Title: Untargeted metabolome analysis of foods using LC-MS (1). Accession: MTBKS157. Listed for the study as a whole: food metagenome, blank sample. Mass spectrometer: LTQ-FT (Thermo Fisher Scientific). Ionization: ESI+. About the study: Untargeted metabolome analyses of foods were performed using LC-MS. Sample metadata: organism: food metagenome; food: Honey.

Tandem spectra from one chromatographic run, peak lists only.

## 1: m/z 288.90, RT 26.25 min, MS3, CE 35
{"data": [[162.6476, 235], [184.9977, 402], [217.0936, 1000], [231.2314, 727], [241.1668, 189], [252.7735, 218], [261.0214, 175], [271.2668, 404]]}

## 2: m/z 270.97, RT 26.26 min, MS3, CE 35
{"data": [[80.8675, 381], [96.8989, 96], [109.0509, 114], [112.8949, 242], [126.8757, 609], [140.7543, 63], [164.9939, 48], [174.9977, 95], [181.2080, 223], [185.1723, 70], [199.1983, 109], [212.9353, 140], [223.0041, 69], [235.0862, 59], [240.9772, 1000], [243.2807, 217], [252.7974, 770]]}

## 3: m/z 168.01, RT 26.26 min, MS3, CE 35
{"data": [[109.3905, 67], [110.0019, 1000], [122.0136, 44], [125.8892, 393], [126.9928, 121], [137.9469, 232], [139.9318, 51], [150.0479, 708]]}

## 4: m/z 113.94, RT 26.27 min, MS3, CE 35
{"data": [[95.9406, 1000]]}

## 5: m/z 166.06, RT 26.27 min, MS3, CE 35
{"data": [[120.0993, 1000], [149.0813, 100]]}

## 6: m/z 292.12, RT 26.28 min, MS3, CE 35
{"data": [[97.0318, 57], [155.9649, 41], [198.0577, 106], [202.1092, 47], [216.1921, 133], [226.1693, 65], [227.1844, 54], [228.2348, 57], [244.1721, 1000], [246.2014, 551], [256.2189, 42], [264.2158, 63], [274.2083, 54]]}

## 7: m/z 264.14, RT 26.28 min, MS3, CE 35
{"data": [[120.0836, 109], [121.0553, 48], [121.8826, 45], [129.0592, 144], [132.0370, 383], [134.0849, 105], [143.9669, 1000], [156.0877, 433], [159.0631, 41], [162.1038, 206], [168.0626, 365], [182.3261, 120], [186.0097, 400], [198.3020, 46], [199.1321, 162], [204.0321, 97], [210.1410, 115], [217.1805, 113], [227.9707, 288], [246.1875, 633]]}

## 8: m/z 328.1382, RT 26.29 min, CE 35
{"data": [[310.1408, 1000]]}

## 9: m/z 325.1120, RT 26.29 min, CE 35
{"data": [[126.9439, 42], [144.9360, 87], [162.8065, 93], [240.9971, 42], [253.0613, 70], [258.3104, 41], [258.9870, 94], [268.1553, 349], [269.2233, 285], [271.0632, 277], [289.0043, 1000], [307.0214, 186]]}

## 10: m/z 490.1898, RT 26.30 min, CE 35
{"data": [[165.9931, 1000], [310.1012, 272], [328.1485, 171], [454.2779, 78], [471.6954, 74], [472.3172, 777]]}

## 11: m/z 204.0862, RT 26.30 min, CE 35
{"data": [[95.9757, 156], [113.9603, 503], [125.9970, 268], [138.0295, 280], [143.9469, 114], [150.0161, 88], [155.9536, 232], [167.9081, 1000], [186.0107, 404]]}

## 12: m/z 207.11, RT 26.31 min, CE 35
{"data": [[119.1283, 46], [132.9114, 184], [137.0969, 77], [145.0000, 190], [151.0593, 374], [161.1032, 237], [162.9623, 70], [165.0359, 124], [170.9375, 110], [177.0552, 88], [178.9901, 230], [188.9235, 1000]]}

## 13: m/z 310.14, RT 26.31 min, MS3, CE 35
{"data": [[166.0323, 150], [178.0325, 67], [264.1443, 231], [282.1251, 176], [292.1448, 1000]]}

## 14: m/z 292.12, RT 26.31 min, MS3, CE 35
{"data": [[114.9263, 135], [225.8945, 199], [244.2291, 1000], [246.0188, 122], [264.1937, 251]]}

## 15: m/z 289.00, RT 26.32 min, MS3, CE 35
{"data": [[127.0427, 106], [129.0217, 98], [150.9856, 112], [152.2675, 179], [173.0417, 105], [184.9955, 88], [187.1576, 394], [223.1180, 438], [240.9521, 357], [243.3405, 80], [253.0727, 299], [261.0476, 183], [264.5215, 137], [271.0861, 1000]]}

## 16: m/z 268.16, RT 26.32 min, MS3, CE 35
{"data": [[184.0076, 45], [212.1081, 1000], [224.2081, 41]]}

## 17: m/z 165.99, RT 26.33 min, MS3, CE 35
{"data": [[119.9409, 1000], [148.9450, 67]]}

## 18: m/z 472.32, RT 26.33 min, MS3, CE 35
{"data": [[292.2061, 217], [310.2000, 840], [406.2196, 716], [418.2373, 78], [436.3134, 387], [454.1609, 1000]]}

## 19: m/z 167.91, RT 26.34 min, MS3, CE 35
{"data": [[109.8833, 1000], [121.9211, 115], [123.9093, 51], [125.9787, 650], [126.9686, 151], [137.9737, 298], [140.0362, 119], [149.9432, 601]]}

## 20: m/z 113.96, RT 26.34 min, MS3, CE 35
{"data": [[95.9269, 1000]]}

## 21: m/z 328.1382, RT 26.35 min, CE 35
{"data": [[310.1188, 1000]]}

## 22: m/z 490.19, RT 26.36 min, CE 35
{"data": [[166.0035, 1000], [310.1415, 358], [328.1897, 200], [454.2351, 41], [472.2318, 611]]}

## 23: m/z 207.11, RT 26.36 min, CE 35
{"data": [[88.9500, 129], [106.9839, 50], [122.9310, 41], [132.9370, 396], [145.0543, 147], [147.0366, 59], [148.8085, 67], [151.0999, 1000], [161.1431, 176], [164.8753, 77], [168.9376, 145], [171.0166, 75], [177.0745, 241], [179.1229, 374], [186.9090, 42], [189.0730, 758], [189.9613, 78]]}

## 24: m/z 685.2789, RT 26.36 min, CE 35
{"data": [[520.3667, 1000]]}

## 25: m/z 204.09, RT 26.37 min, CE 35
{"data": [[95.9726, 119], [113.9808, 521], [126.0239, 272], [138.0138, 258], [143.9794, 96], [150.0643, 50], [156.0337, 198], [167.9945, 1000], [186.1099, 405]]}

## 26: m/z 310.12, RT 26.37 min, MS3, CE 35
{"data": [[166.0883, 147], [178.0030, 54], [264.1933, 217], [282.1603, 167], [292.1414, 1000]]}

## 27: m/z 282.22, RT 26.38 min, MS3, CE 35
{"data": [[101.6894, 269], [162.0456, 481], [264.3301, 1000]]}

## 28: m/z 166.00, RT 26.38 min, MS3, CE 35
{"data": [[120.0031, 1000], [148.9890, 92]]}

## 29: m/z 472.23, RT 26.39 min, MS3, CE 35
{"data": [[274.4752, 97], [292.2376, 80], [310.2031, 1000], [406.2470, 780], [418.3373, 46], [436.2037, 139], [454.2820, 914]]}

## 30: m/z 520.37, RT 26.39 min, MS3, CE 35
{"data": [[337.2313, 51], [355.2708, 1000], [373.0331, 314], [457.2012, 42], [474.2336, 559]]}

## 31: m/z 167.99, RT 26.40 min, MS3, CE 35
{"data": [[109.9795, 1000], [121.9513, 64], [125.9413, 734], [127.0520, 97], [138.0256, 358], [149.9558, 538]]}

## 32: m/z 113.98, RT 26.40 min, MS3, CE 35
{"data": [[95.9098, 1000]]}

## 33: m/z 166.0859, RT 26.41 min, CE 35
{"data": [[119.9522, 1000], [149.0162, 81]]}

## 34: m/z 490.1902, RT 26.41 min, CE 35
{"data": [[166.0811, 1000], [310.1769, 350], [328.1463, 200], [454.2949, 47], [472.2089, 420]]}

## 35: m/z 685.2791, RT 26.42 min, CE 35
{"data": [[520.2510, 1000]]}

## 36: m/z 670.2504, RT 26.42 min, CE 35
{"data": [[271.0562, 62], [288.8031, 208], [325.0211, 1000], [328.0284, 47], [342.6764, 126], [486.8892, 121], [490.0307, 43], [505.3568, 45], [507.9883, 541], [652.0900, 183]]}

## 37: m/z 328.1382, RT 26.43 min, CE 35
{"data": [[311.1350, 1000]]}

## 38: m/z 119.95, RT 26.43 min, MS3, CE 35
{"data": [[79.3393, 323], [92.9700, 823], [102.9408, 1000]]}

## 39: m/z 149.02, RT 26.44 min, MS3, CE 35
{"data": [[131.0203, 1000]]}

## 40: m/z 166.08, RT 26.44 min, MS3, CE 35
{"data": [[119.9486, 1000], [148.9636, 46]]}

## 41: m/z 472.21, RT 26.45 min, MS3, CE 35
{"data": [[281.9128, 51], [292.2534, 237], [310.1435, 1000], [388.4192, 115], [406.2749, 480], [418.2543, 43], [436.2162, 249], [454.2448, 908]]}

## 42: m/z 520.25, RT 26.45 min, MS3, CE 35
{"data": [[337.2158, 62], [355.1613, 1000], [373.0253, 289], [440.2724, 65], [474.2623, 586]]}

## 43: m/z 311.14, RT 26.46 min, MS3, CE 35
{"data": [[166.0216, 54], [167.0914, 93], [179.1008, 43], [265.2500, 230], [283.1668, 134], [293.2665, 1000]]}

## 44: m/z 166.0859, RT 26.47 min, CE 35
{"data": [[119.9733, 1000], [148.9578, 84]]}

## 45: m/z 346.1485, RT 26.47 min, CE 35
{"data": [[119.9653, 67], [165.9952, 1000], [262.2420, 92], [328.1747, 45]]}

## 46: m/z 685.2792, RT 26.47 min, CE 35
{"data": [[520.2737, 1000]]}

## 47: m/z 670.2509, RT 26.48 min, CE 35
{"data": [[270.9360, 108], [288.7442, 92], [306.7541, 41], [324.9437, 1000], [328.1055, 104], [342.9645, 72], [450.7583, 43], [486.8942, 252], [490.2058, 80], [504.7600, 98], [505.5298, 56], [507.9954, 512], [652.1446, 253]]}

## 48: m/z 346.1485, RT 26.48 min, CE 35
{"data": [[120.0320, 67], [120.8967, 84], [165.9985, 873], [166.9955, 1000], [184.8662, 45], [201.2322, 50], [329.2495, 225], [337.7140, 57]]}

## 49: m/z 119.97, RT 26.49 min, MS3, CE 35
{"data": [[79.0654, 48], [93.0677, 1000], [103.0223, 190]]}

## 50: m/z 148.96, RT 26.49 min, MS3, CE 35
{"data": [[130.9928, 1000]]}

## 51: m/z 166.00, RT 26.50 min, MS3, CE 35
{"data": [[120.0527, 1000], [148.8395, 47]]}

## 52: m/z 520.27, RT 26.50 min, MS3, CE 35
{"data": [[337.2569, 55], [355.2539, 1000], [373.0369, 312], [474.2530, 418]]}

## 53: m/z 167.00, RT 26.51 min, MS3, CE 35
{"data": [[120.0796, 1000]]}

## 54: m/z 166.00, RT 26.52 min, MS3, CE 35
{"data": [[78.8254, 1000]]}

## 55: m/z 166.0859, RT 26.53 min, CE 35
{"data": [[119.9208, 1000], [149.0000, 64]]}

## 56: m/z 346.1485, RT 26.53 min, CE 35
{"data": [[120.0539, 81], [165.9837, 1000], [262.1190, 94]]}

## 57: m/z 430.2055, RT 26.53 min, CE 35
{"data": [[166.1029, 1000]]}

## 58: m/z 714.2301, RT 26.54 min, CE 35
{"data": [[365.3017, 43], [389.2883, 55], [548.9572, 1000], [696.4233, 117]]}

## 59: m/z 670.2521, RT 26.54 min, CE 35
{"data": [[288.8025, 98], [324.3099, 45], [325.0721, 1000], [328.1190, 103], [342.9497, 139], [450.5154, 64], [486.7066, 54], [490.1404, 153], [504.8683, 72], [507.9638, 627], [587.4438, 49], [616.2220, 83], [644.2144, 41], [652.1891, 184]]}

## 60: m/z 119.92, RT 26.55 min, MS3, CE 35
{"data": [[91.1434, 488], [93.0655, 1000]]}

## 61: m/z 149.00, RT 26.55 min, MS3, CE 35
{"data": [[130.8652, 1000]]}

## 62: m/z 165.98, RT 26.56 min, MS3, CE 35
{"data": [[120.0061, 1000], [148.9829, 93]]}

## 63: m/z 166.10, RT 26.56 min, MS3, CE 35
{"data": [[119.9220, 1000], [148.8888, 50]]}
